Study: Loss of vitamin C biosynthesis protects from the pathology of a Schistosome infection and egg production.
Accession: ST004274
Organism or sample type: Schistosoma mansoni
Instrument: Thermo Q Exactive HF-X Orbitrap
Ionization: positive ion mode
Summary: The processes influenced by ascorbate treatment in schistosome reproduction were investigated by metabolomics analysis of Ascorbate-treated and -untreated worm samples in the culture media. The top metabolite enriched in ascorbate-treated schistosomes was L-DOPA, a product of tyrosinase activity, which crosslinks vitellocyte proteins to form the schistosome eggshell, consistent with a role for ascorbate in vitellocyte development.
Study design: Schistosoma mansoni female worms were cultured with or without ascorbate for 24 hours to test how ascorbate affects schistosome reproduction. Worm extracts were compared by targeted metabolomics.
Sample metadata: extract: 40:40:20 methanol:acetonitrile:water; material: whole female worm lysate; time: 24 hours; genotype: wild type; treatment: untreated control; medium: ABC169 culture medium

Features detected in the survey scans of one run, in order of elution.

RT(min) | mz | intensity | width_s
2.41 | 300.179 | 1.7e5 | 10
2.42 | 110.060 | 1.3e5 | 7
2.44 | 546.398 | 2.3e5 | 22
2.48 | 127.123 | 1.3e6 | 5
2.48 | 720.588 | 1.8e5 | 15
2.50 | 74.060 | 1.7e6 | 11
2.50 | 230.139 | 1.6e6 | 31
2.50 | 200.200 | 1.1e6 | 12
2.50 | 257.146 | 8.6e5 | 5
2.50 | 176.127 | 3.4e5 | 19
2.50 | 96.044 | 3.0e5 | 14
2.50 | 877.661 | 2.7e5 | 17
2.50 | 458.346 | 2.2e5 | 40
2.50 | 117.749 | 2.2e5 | 17
2.50 | 415.210 | 1.6e5 | 12
2.50 | 771.607 | 1.6e5 | 13
2.50 | 98.984 | 1.5e5 | 15
2.50 | 170.128 | 1.5e5 | 8
2.50 | 260.160 | 1.5e5 | 23
2.50 | 195.137 | 1.3e5 | 9
2.50 | 742.572 | 1.2e5 | 9
2.52 | 590.424 | 1.9e5 | 30
2.52 | 292.263 | 1.5e5 | 16
2.52 | 105.954 | 1.4e5 | 6
2.52 | 192.138 | 1.1e5 | 7
2.54 | 130.086 | 1.6e6 | 10
2.54 | 718.573 | 3.5e5 | 12
2.54 | 900.650 | 1.8e5 | 12
2.54 | 294.144 | 1.6e5 | 14
2.54 | 376.259 | 9.7e4 | 8
2.56 | 746.604 | 9.4e5 | 40
2.56 | 239.148 | 1.2e5 | 6
2.58 | 255.158 | 2.0e5 | 28
2.59 | 734.567 | 1.4e6 | 44
2.59 | 165.102 | 1.1e6 | 9
2.59 | 783.635 | 9.8e5 | 17
2.59 | 313.320 | 8.8e5 | 20
2.59 | 258.278 | 5.6e5 | 27
2.59 | 191.102 | 2.8e5 | 12
2.59 | 246.133 | 2.5e5 | 18
2.59 | 204.101 | 2.0e5 | 27
2.59 | 622.406 | 1.4e5 | 10
2.59 | 728.574 | 1.4e5 | 7
2.59 | 84.507 | 1.2e5 | 31
2.61 | 104.107 | 2.1e6 | 6
2.61 | 772.619 | 7.6e5 | 23
2.61 | 233.914 | 6.3e5 | 12
2.61 | 86.060 | 4.8e5 | 28
2.61 | 840.638 | 4.1e5 | 9
2.61 | 150.054 | 3.9e5 | 8
2.61 | 118.065 | 3.8e5 | 14
2.61 | 750.540 | 3.4e5 | 51
2.61 | 927.677 | 3.2e5 | 12
2.61 | 414.319 | 2.8e5 | 6
2.61 | 795.570 | 2.8e5 | 33
2.61 | 81.045 | 1.9e5 | 8
2.61 | 234.076 | 1.8e5 | 5
2.61 | 795.608 | 1.7e5 | 10
2.61 | 770.564 | 1.6e5 | 6
2.63 | 274.237 | 1.1e5 | 6
2.65 | 754.590 | 1.2e5 | 9
2.69 | 118.083 | 2.3e6 | 18
2.69 | 296.294 | 4.9e5 | 8
2.69 | 158.153 | 3.4e5 | 3
2.69 | 123.047 | 3.2e5 | 9
2.69 | 314.304 | 3.1e5 | 16
2.71 | 268.263 | 2.5e6 | 7
2.71 | 576.400 | 2.4e6 | 8
2.71 | 165.102 | 2.2e6 | 6
2.71 | 703.573 | 2.1e6 | 6
2.71 | 675.541 | 2.1e6 | 8
2.71 | 608.461 | 1.9e6 | 7
2.71 | 721.582 | 1.9e6 | 9
2.71 | 729.589 | 1.8e6 | 6
2.71 | 423.429 | 1.7e6 | 6
2.71 | 176.070 | 1.7e6 | 9
2.71 | 120.065 | 1.3e6 | 7
2.71 | 252.268 | 1.3e6 | 10
2.71 | 755.603 | 1.2e6 | 15
2.71 | 606.447 | 1.2e6 | 8
2.71 | 580.432 | 1.2e6 | 7
2.71 | 673.526 | 1.2e6 | 6
2.71 | 242.284 | 1.2e6 | 6
2.71 | 571.357 | 9.9e5 | 7
2.71 | 428.372 | 9.4e5 | 5
2.71 | 757.619 | 9.2e5 | 15
2.71 | 426.355 | 8.1e5 | 5
2.71 | 346.330 | 6.9e5 | 8
2.71 | 285.289 | 6.7e5 | 9
2.71 | 250.252 | 6.6e5 | 3
2.71 | 600.401 | 6.5e5 | 9
2.71 | 160.133 | 6.1e5 | 9
2.71 | 264.268 | 5.8e5 | 11
2.71 | 784.638 | 5.4e5 | 15
2.71 | 781.619 | 5.3e5 | 8
2.71 | 719.568 | 5.0e5 | 3
2.71 | 689.557 | 4.9e5 | 7
2.71 | 634.479 | 4.6e5 | 10
2.71 | 536.405 | 4.1e5 | 9
2.71 | 246.144 | 4.1e5 | 7
2.71 | 328.321 | 4.0e5 | 8
2.73 | 123.080 | 1.7e6 | 6
2.73 | 123.052 | 1.6e6 | 7
2.73 | 641.447 | 1.5e6 | 8
2.73 | 436.353 | 1.5e6 | 8
2.73 | 371.325 | 1.3e6 | 7
2.73 | 123.030 | 1.0e6 | 6
2.73 | 286.273 | 9.1e5 | 6
2.73 | 225.386 | 9.0e5 | 12
2.73 | 123.059 | 7.9e5 | 9
2.73 | 206.138 | 7.8e5 | 6
2.73 | 123.049 | 5.3e5 | 14
2.73 | 123.063 | 4.1e5 | 8
2.73 | 246.206 | 3.4e5 | 11
2.73 | 399.357 | 3.1e5 | 7
2.73 | 227.175 | 3.1e5 | 10
2.73 | 727.573 | 3.0e5 | 12
2.73 | 667.463 | 2.9e5 | 7
2.75 | 149.074 | 1.8e6 | 5
2.75 | 310.138 | 1.2e6 | 6
2.75 | 124.052 | 9.7e5 | 6
2.75 | 272.258 | 8.4e5 | 6
2.75 | 262.201 | 6.2e5 | 8
2.75 | 301.284 | 5.5e5 | 6
2.75 | 119.060 | 4.8e5 | 9
2.75 | 300.468 | 4.5e5 | 8
2.75 | 218.174 | 2.8e5 | 9
2.75 | 77.865 | 2.3e5 | 19
2.76 | 279.169 | 2.8e6 | 6
2.76 | 570.353 | 2.6e6 | 8
2.76 | 991.669 | 2.6e6 | 5
2.76 | 188.128 | 2.4e6 | 7
2.76 | 104.107 | 2.1e6 | 10
2.76 | 360.361 | 2.1e6 | 7
2.76 | 80.049 | 1.7e6 | 7
2.76 | 298.346 | 1.7e6 | 5
2.76 | 506.360 | 1.7e6 | 7
2.76 | 613.417 | 1.6e6 | 6
2.76 | 245.185 | 1.6e6 | 6
2.76 | 161.092 | 1.5e6 | 9
2.76 | 568.338 | 1.4e6 | 7
2.76 | 147.076 | 1.3e6 | 5
2.76 | 538.421 | 1.3e6 | 7
2.76 | 380.330 | 1.3e6 | 10
2.76 | 254.247 | 1.2e6 | 7
2.76 | 538.385 | 1.2e6 | 7
2.76 | 478.327 | 1.1e6 | 6
2.76 | 330.336 | 1.1e6 | 10
2.76 | 444.367 | 1.1e6 | 3
2.76 | 494.359 | 1.1e6 | 6
2.76 | 536.369 | 1.0e6 | 7
2.76 | 562.325 | 9.6e5 | 10
2.76 | 125.071 | 9.4e5 | 6
2.76 | 272.294 | 7.9e5 | 8
2.76 | 408.322 | 7.4e5 | 6
2.76 | 1017.686 | 6.9e5 | 6
2.76 | 169.133 | 6.0e5 | 7
2.76 | 496.543 | 5.6e5 | 5
2.76 | 111.055 | 5.4e5 | 9
2.76 | 524.592 | 5.2e5 | 6
2.76 | 377.202 | 5.1e5 | 6
2.76 | 368.094 | 4.0e5 | 8
2.76 | 735.457 | 4.0e5 | 8
2.76 | 300.471 | 3.8e5 | 20
2.76 | 265.154 | 3.7e5 | 10
2.76 | 97.039 | 3.6e5 | 15
2.76 | 77.876 | 3.2e5 | 16
2.76 | 594.374 | 2.9e5 | 7
2.76 | 77.808 | 2.6e5 | 43
2.76 | 77.842 | 2.5e5 | 10
2.76 | 77.820 | 2.5e5 | 40
2.76 | 179.126 | 2.2e5 | 25
2.78 | 468.307 | 2.3e6 | 5
2.78 | 627.533 | 2.1e6 | 5
2.78 | 341.304 | 1.7e6 | 5
2.78 | 530.322 | 1.6e6 | 5
2.78 | 534.293 | 1.5e6 | 7
2.78 | 452.311 | 1.3e6 | 6
2.78 | 506.323 | 1.1e6 | 5
2.78 | 245.091 | 1.1e6 | 5
2.78 | 504.304 | 8.7e5 | 6
2.78 | 460.278 | 7.8e5 | 6
2.78 | 309.126 | 6.8e5 | 7
2.78 | 94.065 | 5.4e5 | 9
2.78 | 707.425 | 5.3e5 | 8
2.78 | 98.984 | 5.3e5 | 10
2.78 | 454.327 | 5.3e5 | 3
2.78 | 124.083 | 5.3e5 | 6
2.78 | 496.130 | 5.0e5 | 6
2.78 | 331.339 | 4.2e5 | 11
2.78 | 424.281 | 3.9e5 | 6
2.78 | 316.320 | 3.2e5 | 18
2.80 | 298.095 | 1.8e6 | 6
2.80 | 105.042 | 8.9e5 | 17
2.80 | 171.112 | 6.8e5 | 16
2.82 | 328.138 | 2.4e6 | 7
2.82 | 104.070 | 9.8e5 | 8
2.82 | 136.061 | 9.4e5 | 12
2.82 | 838.556 | 7.5e5 | 12
2.82 | 219.133 | 6.5e5 | 12
2.82 | 112.086 | 5.7e5 | 37
2.82 | 352.196 | 5.1e5 | 19
2.82 | 410.265 | 3.4e5 | 7
2.82 | 862.629 | 3.1e5 | 31
2.82 | 837.545 | 2.4e5 | 6
2.84 | 122.081 | 1.0e6 | 11
2.84 | 812.542 | 7.0e5 | 7
2.84 | 233.149 | 4.7e5 | 39
2.84 | 117.102 | 3.7e5 | 7
2.84 | 176.128 | 3.4e5 | 5
2.84 | 797.586 | 2.7e5 | 15
2.84 | 139.050 | 2.2e5 | 7
2.86 | 236.115 | 5.7e5 | 15
2.88 | 263.142 | 3.1e5 | 15
2.88 | 158.153 | 2.6e5 | 15
2.90 | 235.125 | 8.3e5 | 14
2.90 | 209.091 | 3.1e5 | 15
2.92 | 118.110 | 2.6e6 | 11
2.92 | 235.111 | 5.2e5 | 6
2.92 | 118.071 | 4.2e5 | 12
2.92 | 124.039 | 2.6e5 | 11
2.92 | 170.081 | 2.1e5 | 12
2.93 | 226.118 | 3.0e5 | 10
2.93 | 121.039 | 2.4e5 | 9
2.93 | 623.315 | 1.7e5 | 8
2.93 | 113.071 | 1.2e5 | 10
2.97 | 84.064 | 1.9e5 | 19
2.99 | 150.112 | 1.7e6 | 14
2.99 | 220.117 | 1.0e6 | 32
2.99 | 387.179 | 2.9e5 | 15
2.99 | 166.097 | 2.2e5 | 15
2.99 | 165.078 | 1.4e5 | 8
3.01 | 168.065 | 1.5e6 | 19
3.01 | 150.054 | 1.0e6 | 12
3.01 | 305.123 | 7.5e5 | 33
3.01 | 90.055 | 7.0e5 | 55
3.01 | 252.153 | 4.3e5 | 19
3.01 | 205.118 | 3.4e5 | 26
3.01 | 76.039 | 2.5e5 | 17
3.01 | 72.081 | 2.5e5 | 41
3.01 | 241.154 | 2.3e5 | 10
3.01 | 246.144 | 2.2e5 | 14
3.03 | 637.303 | 5.2e5 | 17
3.03 | 860.613 | 2.9e5 | 25
3.03 | 100.112 | 2.3e5 | 35
3.03 | 334.337 | 2.2e5 | 10
3.03 | 774.596 | 1.8e5 | 10
3.05 | 118.111 | 1.7e6 | 7
3.05 | 118.095 | 1.5e6 | 8
3.05 | 118.079 | 1.4e6 | 8
3.05 | 95.060 | 1.3e6 | 8
3.05 | 118.093 | 9.5e5 | 6
3.05 | 162.112 | 6.5e5 | 17
3.05 | 234.076 | 6.0e5 | 33
3.05 | 189.123 | 5.2e5 | 33
3.05 | 781.554 | 3.0e5 | 26
3.05 | 130.086 | 2.8e5 | 9
3.05 | 158.040 | 2.3e5 | 6
3.05 | 212.101 | 1.8e5 | 12
3.05 | 269.106 | 1.7e5 | 16
3.07 | 104.107 | 2.6e6 | 5
3.07 | 105.042 | 1.7e6 | 5
3.07 | 257.146 | 1.7e6 | 8
3.07 | 127.122 | 1.6e6 | 6
3.07 | 74.097 | 3.7e5 | 9
3.07 | 179.125 | 3.0e5 | 7
3.07 | 833.585 | 2.7e5 | 24
3.07 | 111.055 | 2.5e5 | 25
3.07 | 140.106 | 2.1e5 | 16
3.07 | 81.988 | 1.8e5 | 20
3.07 | 215.138 | 1.4e5 | 11
3.09 | 225.388 | 3.3e5 | 9
3.09 | 298.273 | 3.1e5 | 19
3.12 | 804.549 | 2.9e5 | 26
3.12 | 195.122 | 1.7e5 | 15
3.14 | 214.252 | 1.0e6 | 12
3.14 | 118.095 | 8.9e5 | 8
3.14 | 118.080 | 8.5e5 | 6
3.14 | 250.050 | 6.6e5 | 28
3.14 | 270.315 | 5.4e5 | 19
3.14 | 231.169 | 5.0e5 | 15
3.14 | 120.081 | 4.7e5 | 15
3.14 | 344.159 | 3.7e5 | 9
3.14 | 203.138 | 1.9e5 | 10
3.14 | 813.542 | 1.7e5 | 12
3.14 | 863.633 | 1.7e5 | 12
3.16 | 120.090 | 1.4e6 | 15
3.16 | 239.105 | 7.9e5 | 33
3.16 | 118.064 | 5.6e5 | 10
3.16 | 117.034 | 3.4e5 | 17
3.16 | 169.133 | 2.6e5 | 17
3.16 | 120.065 | 2.4e5 | 19
3.16 | 262.200 | 2.3e5 | 22
3.16 | 285.133 | 2.1e5 | 25
3.16 | 861.615 | 2.1e5 | 25
3.20 | 212.102 | 5.2e5 | 16
3.20 | 814.626 | 3.2e5 | 9
3.20 | 213.094 | 1.9e5 | 27
3.20 | 158.154 | 1.7e5 | 7
3.20 | 638.305 | 1.6e5 | 8
3.20 | 654.328 | 1.6e5 | 15
3.20 | 836.539 | 1.5e5 | 8
3.22 | 303.307 | 3.0e5 | 17
3.22 | 81.045 | 2.6e5 | 18
3.24 | 90.091 | 5.7e5 | 10
3.24 | 361.272 | 3.2e5 | 9
3.24 | 354.284 | 3.0e5 | 22
3.24 | 213.123 | 1.8e5 | 15
3.24 | 506.190 | 1.5e5 | 9
3.24 | 603.338 | 1.4e5 | 12
3.26 | 178.122 | 2.2e6 | 40
3.26 | 285.333 | 1.2e6 | 14
3.26 | 130.159 | 1.1e6 | 23
3.26 | 221.169 | 1.0e6 | 12
3.26 | 342.307 | 9.2e5 | 14
3.26 | 329.173 | 8.2e5 | 15
3.26 | 195.076 | 5.3e5 | 17
3.26 | 118.425 | 4.7e5 | 14
3.26 | 116.107 | 3.2e5 | 11
3.26 | 246.205 | 2.7e5 | 16
3.26 | 306.306 | 2.3e5 | 24
3.26 | 109.101 | 1.6e5 | 24
3.28 | 171.149 | 1.5e6 | 48
3.28 | 302.304 | 1.4e6 | 14
3.28 | 125.071 | 4.4e5 | 16
3.28 | 117.749 | 4.4e5 | 8
3.28 | 598.267 | 4.1e5 | 18
3.28 | 566.315 | 3.7e5 | 10
3.28 | 124.039 | 3.6e5 | 13
3.28 | 117.102 | 2.1e5 | 19
3.28 | 189.074 | 1.9e5 | 15
3.28 | 439.290 | 1.8e5 | 17
3.28 | 399.025 | 1.6e5 | 14
3.28 | 502.372 | 1.6e5 | 39
3.28 | 346.309 | 1.4e5 | 14
3.29 | 346.330 | 8.7e5 | 9
3.29 | 127.086 | 1.6e5 | 9
3.31 | 86.096 | 2.7e6 | 14
3.31 | 124.087 | 2.5e6 | 15
3.31 | 104.107 | 2.2e6 | 5
3.31 | 79.990 | 2.2e6 | 11
3.31 | 105.042 | 1.9e6 | 6
3.31 | 247.166 | 1.7e6 | 17
3.31 | 623.314 | 1.5e6 | 16
3.31 | 639.288 | 1.2e6 | 14
3.31 | 118.097 | 7.2e5 | 8
3.31 | 565.311 | 4.8e5 | 18
3.31 | 118.134 | 3.9e5 | 32
3.31 | 354.078 | 3.8e5 | 16
3.31 | 263.095 | 3.2e5 | 10
3.31 | 186.268 | 2.6e5 | 10
3.31 | 208.169 | 2.1e5 | 17
3.31 | 77.842 | 1.7e5 | 12
3.31 | 313.142 | 1.5e5 | 14
3.33 | 587.353 | 5.2e5 | 13
3.33 | 441.330 | 3.9e5 | 11
3.33 | 81.070 | 1.3e5 | 9
3.37 | 624.318 | 4.6e5 | 13
3.37 | 339.288 | 2.4e5 | 8
3.37 | 661.271 | 2.3e5 | 17
3.37 | 361.341 | 1.6e5 | 21
3.37 | 70.065 | 1.4e5 | 49
3.39 | 188.070 | 1.7e6 | 18
3.39 | 555.291 | 5.2e5 | 11
3.39 | 526.312 | 4.2e5 | 22
3.39 | 313.272 | 3.1e5 | 13
3.39 | 421.270 | 2.9e5 | 14
3.39 | 428.372 | 2.1e5 | 14
3.41 | 123.116 | 3.8e5 | 15
3.43 | 585.327 | 3.9e5 | 21
3.43 | 573.301 | 2.6e5 | 14
3.43 | 157.045 | 2.5e5 | 18
3.43 | 113.070 | 1.8e5 | 8
3.43 | 812.540 | 1.4e5 | 15
3.45 | 236.168 | 1.0e6 | 22
3.45 | 430.387 | 2.3e5 | 19
3.45 | 119.085 | 2.2e5 | 8
3.45 | 429.087 | 2.1e5 | 37
3.46 | 111.091 | 2.0e5 | 13
3.46 | 74.060 | 1.6e5 | 11
3.46 | 332.206 | 1.4e5 | 7
3.46 | 94.929 | 1.2e5 | 15
3.46 | 94.065 | 1.2e5 | 9
3.48 | 256.299 | 2.1e5 | 23
3.48 | 123.079 | 1.7e5 | 16
3.50 | 99.055 | 8.9e5 | 16
3.50 | 559.322 | 3.3e5 | 8
3.50 | 303.199 | 2.2e5 | 17
3.50 | 97.039 | 1.7e5 | 15
3.50 | 595.282 | 1.3e5 | 11
3.52 | 78.956 | 1.6e5 | 38
3.52 | 464.312 | 1.2e5 | 9
3.52 | 213.123 | 9.2e4 | 6
3.54 | 114.073 | 1.3e5 | 11
3.54 | 527.316 | 1.0e5 | 11
3.54 | 510.317 | 1.0e5 | 8
3.54 | 118.070 | 8.8e4 | 5
3.56 | 213.159 | 1.4e5 | 23
3.58 | 302.195 | 1.2e6 | 22
3.58 | 242.283 | 2.5e5 | 9
